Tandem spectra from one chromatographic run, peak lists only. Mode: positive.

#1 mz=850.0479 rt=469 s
[299.922, 7]
[411.934, 8]
[467.364, 16]
[575.355, 7]
[583.979, 13]
[675.973, 21]
[676.017, 8]
[808.006, 100]
[809.001, 22]
[850.043, 31]

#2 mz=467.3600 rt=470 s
[209.115, 5]
[407.329, 100]
[408.333, 27]
[409.344, 10]
[427.307, 5]
[451.344, 4]
[465.340, 12]
[467.357, 49]

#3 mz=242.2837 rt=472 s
[113.059, 10]
[125.064, 7]
[129.946, 6]
[142.055, 5]
[165.093, 6]
[167.105, 7]
[192.179, 6]
[215.199, 5]
[216.213, 6]
[242.286, 100]

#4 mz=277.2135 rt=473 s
[165.033, 4]
[184.887, 5]
[193.107, 11]
[221.203, 15]
[231.113, 10]
[259.113, 9]
[277.216, 100]

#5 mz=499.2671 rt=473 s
[179.106, 4]
[228.110, 3]
[297.212, 4]
[381.276, 5]
[382.272, 4]
[419.303, 5]
[447.291, 4]
[497.221, 4]
[497.367, 12]
[499.268, 100]

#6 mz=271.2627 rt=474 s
[95.083, 9]
[111.087, 7]
[115.072, 9]
[131.104, 6]
[137.129, 10]
[149.053, 6]
[211.897, 7]
[267.857, 6]
[269.271, 10]
[271.260, 100]

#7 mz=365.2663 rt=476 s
[97.103, 23]
[99.121, 21]
[149.024, 30]
[161.134, 45]
[203.193, 33]
[270.234, 39]
[323.265, 23]
[324.269, 31]
[363.276, 26]
[365.265, 100]

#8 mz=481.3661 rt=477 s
[87.044, 23]
[262.248, 23]
[270.242, 24]
[280.258, 29]
[298.276, 21]
[422.360, 21]
[439.313, 44]
[462.445, 30]
[479.339, 40]
[481.360, 100]

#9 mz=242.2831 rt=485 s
[93.073, 7]
[96.088, 7]
[114.954, 6]
[149.128, 5]
[233.220, 6]
[242.286, 100]

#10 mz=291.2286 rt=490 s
[289.167, 1]
[291.230, 100]

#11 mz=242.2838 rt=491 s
[159.138, 5]
[179.108, 7]
[183.097, 5]
[215.192, 4]
[242.281, 100]

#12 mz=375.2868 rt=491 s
[106.037, 10]
[111.115, 11]
[173.125, 11]
[175.106, 13]
[213.028, 9]
[332.178, 10]
[333.159, 13]
[373.118, 10]
[373.294, 22]
[375.282, 100]

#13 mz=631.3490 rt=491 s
[149.145, 3]
[169.127, 3]
[239.086, 3]
[256.972, 3]
[511.409, 7]
[551.388, 8]
[551.454, 7]
[552.460, 3]
[629.451, 6]
[631.348, 100]

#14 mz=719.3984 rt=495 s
[251.117, 1]
[331.249, 1]
[367.267, 1]
[599.447, 8]
[600.448, 5]
[615.442, 1]
[639.508, 3]
[716.513, 1]
[717.491, 2]
[719.400, 100]

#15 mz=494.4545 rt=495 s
[98.073, 29]
[121.102, 28]
[284.260, 38]
[295.238, 32]
[338.266, 40]
[355.258, 29]
[403.225, 31]
[430.365, 29]
[491.377, 44]
[494.449, 100]

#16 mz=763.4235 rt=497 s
[99.082, 2]
[101.095, 2]
[227.072, 2]
[227.126, 2]
[264.136, 2]
[337.103, 3]
[643.473, 11]
[644.477, 2]
[761.605, 2]
[763.420, 100]

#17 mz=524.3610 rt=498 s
[81.030, 4]
[115.112, 6]
[117.093, 3]
[173.155, 6]
[214.153, 3]
[243.176, 3]
[513.865, 3]
[522.355, 3]
[522.402, 2]
[524.360, 100]

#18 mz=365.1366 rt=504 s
[83.061, 11]
[176.927, 16]
[239.093, 4]
[252.239, 15]
[265.135, 11]
[266.145, 10]
[317.166, 12]
[334.233, 7]
[363.319, 7]
[365.136, 100]

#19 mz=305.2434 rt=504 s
[91.053, 13]
[121.094, 4]
[181.124, 12]
[209.872, 15]
[247.125, 12]
[270.927, 15]
[283.865, 4]
[288.200, 9]
[303.163, 16]
[305.248, 100]

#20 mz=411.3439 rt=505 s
[213.162, 3]
[266.101, 3]
[267.123, 3]
[293.129, 3]
[301.134, 9]
[302.148, 4]
[396.216, 3]
[409.186, 3]
[409.210, 3]
[411.346, 100]

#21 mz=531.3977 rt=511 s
[115.076, 9]
[115.111, 61]
[117.091, 100]
[173.153, 65]
[174.155, 12]
[175.132, 88]
[176.136, 15]
[231.194, 7]
[233.173, 49]
[291.217, 14]

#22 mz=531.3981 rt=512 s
[101.097, 7]
[115.074, 9]
[115.111, 62]
[116.114, 9]
[117.091, 100]
[173.153, 69]
[175.131, 65]
[233.174, 40]
[291.214, 21]
[349.257, 8]

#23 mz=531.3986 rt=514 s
[101.094, 21]
[115.111, 53]
[117.091, 100]
[173.153, 46]
[175.131, 72]
[233.172, 30]
[291.216, 25]
[292.222, 7]
[349.252, 10]
[529.381, 8]

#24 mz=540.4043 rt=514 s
[81.032, 17]
[115.111, 53]
[117.091, 44]
[173.152, 100]
[175.130, 15]
[185.133, 15]
[231.195, 28]
[233.174, 17]
[271.263, 22]
[282.278, 19]

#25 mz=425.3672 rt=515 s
[95.086, 58]
[149.131, 34]
[151.147, 28]
[161.126, 35]
[175.130, 33]
[193.160, 30]
[287.234, 33]
[407.347, 100]
[408.357, 44]
[423.318, 52]

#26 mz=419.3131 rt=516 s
[258.200, 4]
[339.219, 4]
[345.212, 5]
[417.263, 5]
[417.309, 3]
[417.341, 4]
[419.310, 100]

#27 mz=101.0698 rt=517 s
[98.955, 11]
[101.071, 100]

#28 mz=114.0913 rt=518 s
[113.060, 13]
[114.093, 100]

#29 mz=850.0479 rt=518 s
[245.942, 6]
[267.994, 6]
[411.943, 8]
[563.961, 8]
[655.987, 6]
[675.984, 28]
[747.683, 6]
[808.001, 100]
[809.004, 24]
[850.054, 25]

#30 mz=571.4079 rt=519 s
[81.032, 17]
[115.112, 59]
[117.090, 56]
[173.152, 100]
[174.155, 15]
[175.131, 24]
[214.153, 19]
[231.194, 26]
[233.175, 20]
[552.499, 28]

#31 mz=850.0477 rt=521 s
[227.927, 7]
[233.180, 6]
[431.958, 11]
[451.956, 6]
[675.990, 13]
[695.986, 8]
[807.998, 100]
[809.009, 20]
[810.017, 7]
[850.050, 35]

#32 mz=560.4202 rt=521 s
[115.076, 15]
[115.112, 65]
[117.091, 100]
[173.153, 78]
[175.132, 77]
[176.135, 13]
[231.196, 9]
[233.174, 53]
[291.215, 20]
[349.259, 12]

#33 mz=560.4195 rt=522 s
[115.075, 12]
[115.112, 60]
[117.091, 100]
[173.154, 78]
[175.132, 86]
[231.195, 9]
[233.173, 52]
[234.177, 11]
[291.216, 20]
[349.261, 10]

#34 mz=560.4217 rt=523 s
[115.075, 17]
[115.112, 73]
[117.091, 100]
[118.094, 12]
[173.153, 62]
[174.156, 11]
[175.132, 71]
[231.193, 10]
[233.173, 50]
[291.215, 22]

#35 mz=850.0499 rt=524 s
[362.922, 7]
[403.283, 8]
[431.958, 6]
[563.973, 6]
[655.978, 7]
[675.976, 22]
[808.003, 100]
[808.992, 12]
[809.991, 10]
[850.047, 24]

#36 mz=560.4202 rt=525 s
[115.075, 8]
[115.112, 72]
[117.091, 100]
[157.119, 9]
[173.154, 79]
[175.134, 58]
[176.137, 8]
[231.195, 10]
[233.176, 46]
[291.219, 18]

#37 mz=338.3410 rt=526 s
[100.075, 8]
[135.046, 6]
[156.138, 7]
[163.137, 8]
[211.090, 9]
[223.240, 6]
[234.190, 7]
[241.255, 7]
[265.258, 6]
[338.346, 100]

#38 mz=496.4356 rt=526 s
[214.178, 8]
[226.217, 5]
[242.210, 45]
[243.214, 12]
[270.242, 100]
[271.244, 41]
[288.252, 9]
[496.434, 16]

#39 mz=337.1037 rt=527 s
[119.088, 8]
[123.040, 7]
[149.137, 7]
[219.100, 5]
[233.115, 6]
[242.143, 5]
[310.116, 6]
[321.317, 8]
[335.217, 12]
[337.105, 100]

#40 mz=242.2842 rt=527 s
[192.178, 10]
[242.285, 100]

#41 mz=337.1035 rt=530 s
[97.101, 8]
[116.075, 6]
[195.122, 6]
[266.277, 7]
[277.142, 4]
[281.172, 5]
[296.052, 5]
[303.288, 4]
[322.323, 6]
[337.102, 100]

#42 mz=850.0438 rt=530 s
[227.927, 6]
[299.926, 6]
[411.934, 6]
[431.952, 6]
[433.344, 6]
[523.972, 7]
[655.977, 7]
[808.000, 100]
[809.001, 12]
[850.039, 25]

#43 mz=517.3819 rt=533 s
[125.065, 34]
[159.105, 20]
[233.112, 78]
[250.248, 29]
[283.160, 20]
[310.218, 24]
[362.297, 21]
[515.307, 33]
[515.361, 56]
[517.380, 100]

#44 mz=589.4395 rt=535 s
[101.096, 11]
[115.075, 15]
[115.111, 69]
[117.091, 100]
[173.152, 84]
[175.132, 94]
[176.137, 9]
[231.193, 12]
[233.173, 43]
[291.215, 21]

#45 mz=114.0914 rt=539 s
[113.067, 12]
[114.030, 36]
[114.092, 100]
[114.148, 5]

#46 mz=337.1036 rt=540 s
[95.082, 9]
[137.094, 9]
[163.147, 18]
[209.192, 12]
[281.171, 11]
[291.268, 14]
[299.239, 11]
[320.320, 10]
[321.312, 18]
[337.105, 100]

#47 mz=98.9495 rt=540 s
[80.946, 22]
[98.950, 100]

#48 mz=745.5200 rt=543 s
[103.075, 4]
[174.119, 3]
[181.196, 2]
[183.132, 3]
[201.158, 2]
[363.202, 2]
[467.369, 3]
[505.098, 3]
[539.364, 4]
[745.521, 100]

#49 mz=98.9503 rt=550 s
[80.942, 28]
[98.949, 100]

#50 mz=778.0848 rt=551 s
[89.057, 7]
[95.049, 7]
[99.079, 7]
[225.932, 8]
[295.261, 10]
[449.967, 15]
[541.972, 7]
[693.996, 100]
[736.035, 24]
[778.083, 30]

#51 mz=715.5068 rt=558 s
[87.047, 22]
[115.116, 10]
[157.123, 13]
[158.126, 11]
[175.131, 14]
[233.171, 17]
[267.115, 12]
[666.717, 10]
[712.527, 16]
[715.508, 100]

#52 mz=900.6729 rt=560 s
[175.134, 6]
[219.211, 11]
[220.211, 5]
[233.187, 10]
[277.216, 10]
[278.218, 5]
[281.246, 100]
[282.247, 25]
[884.664, 5]
[900.674, 83]

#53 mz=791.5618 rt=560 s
[87.049, 28]
[125.094, 23]
[131.068, 20]
[152.144, 20]
[174.151, 20]
[175.135, 24]
[197.128, 21]
[281.248, 44]
[301.266, 23]
[791.570, 100]

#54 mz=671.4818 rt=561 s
[114.067, 13]
[175.127, 15]
[217.193, 13]
[269.172, 13]
[281.249, 14]
[297.236, 12]
[367.213, 13]
[615.530, 16]
[669.978, 22]
[671.476, 100]

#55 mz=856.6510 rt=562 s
[165.091, 5]
[175.132, 6]
[219.209, 6]
[233.190, 6]
[277.213, 14]
[281.246, 100]
[282.249, 22]
[856.649, 39]

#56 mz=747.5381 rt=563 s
[118.083, 22]
[175.162, 21]
[244.933, 22]
[281.245, 96]
[693.368, 23]
[708.006, 37]
[709.384, 74]
[710.381, 31]
[744.569, 38]
[747.534, 100]

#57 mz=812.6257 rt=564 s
[121.105, 5]
[219.211, 9]
[233.188, 7]
[277.219, 14]
[281.248, 100]
[282.251, 27]
[283.252, 5]
[809.666, 5]
[812.623, 55]

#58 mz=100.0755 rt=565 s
[82.935, 12]
[100.076, 100]

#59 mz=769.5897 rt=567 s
[95.084, 4]
[233.189, 6]
[277.221, 9]
[281.246, 100]
[282.252, 15]
[769.595, 43]

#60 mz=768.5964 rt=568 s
[157.119, 7]
[175.132, 6]
[219.207, 8]
[233.183, 10]
[281.246, 100]
[282.251, 22]
[283.247, 6]
[413.321, 6]
[639.446, 6]
[768.593, 48]

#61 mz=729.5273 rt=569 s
[117.093, 1]
[153.089, 1]
[289.257, 1]
[348.259, 1]
[391.292, 1]
[617.402, 1]
[725.567, 2]
[726.554, 6]
[727.556, 2]
[729.526, 100]

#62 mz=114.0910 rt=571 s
[97.104, 11]
[114.091, 100]

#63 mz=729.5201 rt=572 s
[173.075, 7]
[231.194, 7]
[233.176, 14]
[267.117, 9]
[307.266, 15]
[327.200, 7]
[430.376, 8]
[696.487, 7]
[717.436, 7]
[729.523, 100]

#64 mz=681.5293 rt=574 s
[109.064, 10]
[117.090, 22]
[173.152, 15]
[177.132, 11]
[233.180, 10]
[238.228, 11]
[281.245, 66]
[282.250, 16]
[597.945, 17]
[681.528, 100]

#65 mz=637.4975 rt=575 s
[133.092, 5]
[181.123, 5]
[199.159, 6]
[233.180, 6]
[281.248, 11]
[282.250, 6]
[383.282, 6]
[479.414, 6]
[635.522, 18]
[637.505, 100]

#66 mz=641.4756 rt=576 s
[101.098, 2]
[141.124, 3]
[235.198, 2]
[281.259, 3]
[339.279, 3]
[529.347, 4]
[638.498, 15]
[639.416, 3]
[639.504, 4]
[641.473, 100]

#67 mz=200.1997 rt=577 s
[153.091, 12]
[159.033, 20]
[200.203, 100]

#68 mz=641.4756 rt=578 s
[143.103, 4]
[223.131, 4]
[241.193, 3]
[282.251, 4]
[283.264, 3]
[307.260, 5]
[308.264, 4]
[384.271, 4]
[411.322, 3]
[641.472, 100]

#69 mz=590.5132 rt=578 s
[123.115, 11]
[227.197, 33]
[261.140, 17]
[281.246, 21]
[309.212, 11]
[350.305, 100]
[351.306, 19]
[370.146, 12]
[572.498, 13]
[590.516, 13]

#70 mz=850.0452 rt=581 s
[117.094, 6]
[173.152, 20]
[175.133, 9]
[233.173, 19]
[543.959, 10]
[655.975, 8]
[675.977, 7]
[807.999, 100]
[808.995, 10]
[850.035, 30]

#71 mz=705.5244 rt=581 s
[115.075, 11]
[115.111, 60]
[117.091, 80]
[173.152, 100]
[174.157, 13]
[175.132, 71]
[231.195, 28]
[233.173, 44]
[291.215, 26]
[349.258, 9]

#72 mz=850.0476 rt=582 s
[115.113, 15]
[173.152, 29]
[175.133, 11]
[231.191, 9]
[291.217, 9]
[563.967, 18]
[675.982, 15]
[807.997, 100]
[809.002, 25]
[850.047, 24]

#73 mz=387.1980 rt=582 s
[123.082, 24]
[209.135, 12]
[299.143, 11]
[327.066, 12]
[342.191, 10]
[371.212, 16]
[385.251, 30]
[385.302, 8]
[385.342, 18]
[387.198, 100]

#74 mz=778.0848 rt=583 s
[81.030, 16]
[87.042, 17]
[162.966, 15]
[281.244, 22]
[429.953, 22]
[541.956, 19]
[693.990, 100]
[695.002, 35]
[736.052, 43]
[778.079, 71]

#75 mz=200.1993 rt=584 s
[116.107, 26]
[141.087, 23]
[159.967, 24]
[160.094, 22]
[169.065, 24]
[200.197, 100]

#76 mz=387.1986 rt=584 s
[197.120, 12]
[243.142, 20]
[252.238, 15]
[253.148, 14]
[341.196, 53]
[385.252, 44]
[387.196, 100]

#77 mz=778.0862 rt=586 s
[87.044, 10]
[95.090, 10]
[98.100, 11]
[545.324, 11]
[561.962, 9]
[693.986, 100]
[694.990, 15]
[736.050, 27]
[775.580, 16]
[778.083, 32]

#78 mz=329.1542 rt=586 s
[174.990, 18]
[216.024, 25]
[239.049, 7]
[254.242, 28]
[269.134, 19]
[283.151, 23]
[283.289, 19]
[286.251, 16]
[293.211, 21]
[329.156, 100]

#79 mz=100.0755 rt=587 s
[100.060, 13]
[100.075, 100]

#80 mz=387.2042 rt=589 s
[156.150, 13]
[158.087, 13]
[167.065, 17]
[250.152, 18]
[285.155, 11]
[303.294, 14]
[341.191, 19]
[385.212, 21]
[385.251, 41]
[387.199, 100]

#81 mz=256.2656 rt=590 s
[171.138, 100]
[180.108, 49]
[196.134, 54]
[237.151, 71]

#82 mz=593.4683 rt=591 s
[89.056, 2]
[109.108, 2]
[123.043, 2]
[125.129, 2]
[129.094, 4]
[175.134, 3]
[254.216, 3]
[309.328, 3]
[310.311, 3]
[593.473, 100]

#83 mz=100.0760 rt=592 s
[100.078, 100]

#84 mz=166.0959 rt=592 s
[142.967, 8]
[166.097, 100]

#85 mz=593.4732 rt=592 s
[251.121, 5]
[292.204, 5]
[293.200, 6]
[305.206, 7]
[310.311, 6]
[311.305, 9]
[483.941, 7]
[576.347, 5]
[589.758, 7]
[593.471, 100]

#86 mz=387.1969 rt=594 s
[95.084, 17]
[170.156, 10]
[213.107, 13]
[225.032, 17]
[231.061, 17]
[283.156, 17]
[339.339, 18]
[385.165, 9]
[385.249, 9]
[387.198, 100]

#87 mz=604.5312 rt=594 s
[106.090, 5]
[233.174, 7]
[342.299, 10]
[350.305, 100]
[351.310, 20]
[352.309, 5]
[604.529, 22]

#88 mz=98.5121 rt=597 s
[77.998, 25]
[82.997, 24]
[87.003, 100]
[88.004, 50]
[91.897, 7]
[96.013, 24]
[97.008, 25]

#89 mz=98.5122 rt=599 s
[77.003, 6]
[77.999, 7]
[87.004, 100]
[87.037, 5]
[88.004, 7]
[90.005, 7]
[95.958, 5]
[96.009, 5]
[97.012, 6]

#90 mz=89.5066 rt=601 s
[87.005, 100]

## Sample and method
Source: Homo sapiens
MS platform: maXis
Preparation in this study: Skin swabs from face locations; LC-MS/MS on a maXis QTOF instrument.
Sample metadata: material: facial skin swab; time: day 14, 84 hours after use; treatment: Colgate facial cleanser
Project: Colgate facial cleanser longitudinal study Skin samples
